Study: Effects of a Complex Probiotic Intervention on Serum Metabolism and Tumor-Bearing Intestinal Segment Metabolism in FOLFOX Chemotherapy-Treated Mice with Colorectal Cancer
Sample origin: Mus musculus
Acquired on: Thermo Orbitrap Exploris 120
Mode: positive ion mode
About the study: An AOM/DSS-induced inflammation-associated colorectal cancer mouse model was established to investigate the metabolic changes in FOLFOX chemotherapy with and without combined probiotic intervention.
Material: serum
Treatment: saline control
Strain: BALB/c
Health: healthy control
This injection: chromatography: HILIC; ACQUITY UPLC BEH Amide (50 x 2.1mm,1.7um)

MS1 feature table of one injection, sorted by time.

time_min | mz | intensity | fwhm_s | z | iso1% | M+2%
3.76 | 198.974 | 2.4e5 | 3 | - | - | -
3.76 | 621.177 | 1.9e5 | 3 | - | - | -
3.76 | 71.073 | 1.6e5 | 3 | - | - | -
3.76 | 70.023 | 1.4e5 | 3 | - | - | -
3.76 | 614.484 | 1.2e5 | 10 | - | - | -
3.76 | 526.432 | 1.2e5 | 8 | - | - | -
3.77 | 404.131 | 2.4e6 | 3 | 1 | 16 | -
3.77 | 483.187 | 2.1e6 | 3 | - | - | -
3.77 | 384.066 | 2.0e6 | 3 | 1 | 16 | -
3.77 | 386.120 | 1.7e6 | 3 | 1 | 15 | -
3.77 | 521.143 | 1.5e6 | 3 | - | - | -
3.77 | 501.197 | 1.2e6 | 3 | - | - | -
3.77 | 539.156 | 1.1e6 | 3 | - | - | -
3.77 | 283.110 | 7.7e5 | 3 | - | - | -
3.77 | 403.135 | 6.6e5 | 3 | - | - | -
3.77 | 426.113 | 5.4e5 | 3 | - | - | -
3.77 | 344.074 | 5.1e5 | 3 | - | - | -
3.77 | 385.124 | 4.5e5 | 3 | - | - | -
3.77 | 440.061 | 4.1e5 | 3 | - | - | -
3.77 | 420.100 | 3.8e5 | 3 | - | - | -
3.77 | 86.097 | 3.6e5 | 5 | - | - | -
3.77 | 673.221 | 2.9e5 | 3 | - | - | -
3.77 | 225.100 | 2.7e5 | 4 | - | - | -
3.77 | 638.148 | 2.5e5 | 3 | - | - | -
3.77 | 368.110 | 2.4e5 | 3 | - | - | -
3.77 | 236.993 | 2.3e5 | 4 | - | - | -
3.77 | 684.203 | 2.1e5 | 5 | - | - | -
3.77 | 318.077 | 1.7e5 | 4 | - | - | -
3.77 | 482.406 | 1.4e5 | 5 | - | - | -
3.77 | 616.227 | 1.3e5 | 4 | - | - | -
3.77 | 205.086 | 1.3e5 | 24 | - | - | -
3.77 | 686.203 | 1.3e5 | 5 | - | - | -
3.77 | 192.044 | 1.1e5 | 10 | - | - | -
3.77 | 218.211 | 1.0e5 | 7 | - | - | -
3.77 | 170.096 | 8.4e4 | 11 | - | - | -
3.78 | 266.076 | 1.4e6 | 4 | - | - | -
3.78 | 189.123 | 1.3e6 | 3 | - | - | -
3.78 | 432.222 | 1.3e6 | 5 | - | - | -
3.78 | 473.143 | 1.0e6 | 4 | - | - | -
3.78 | 400.196 | 7.2e5 | 5 | - | - | -
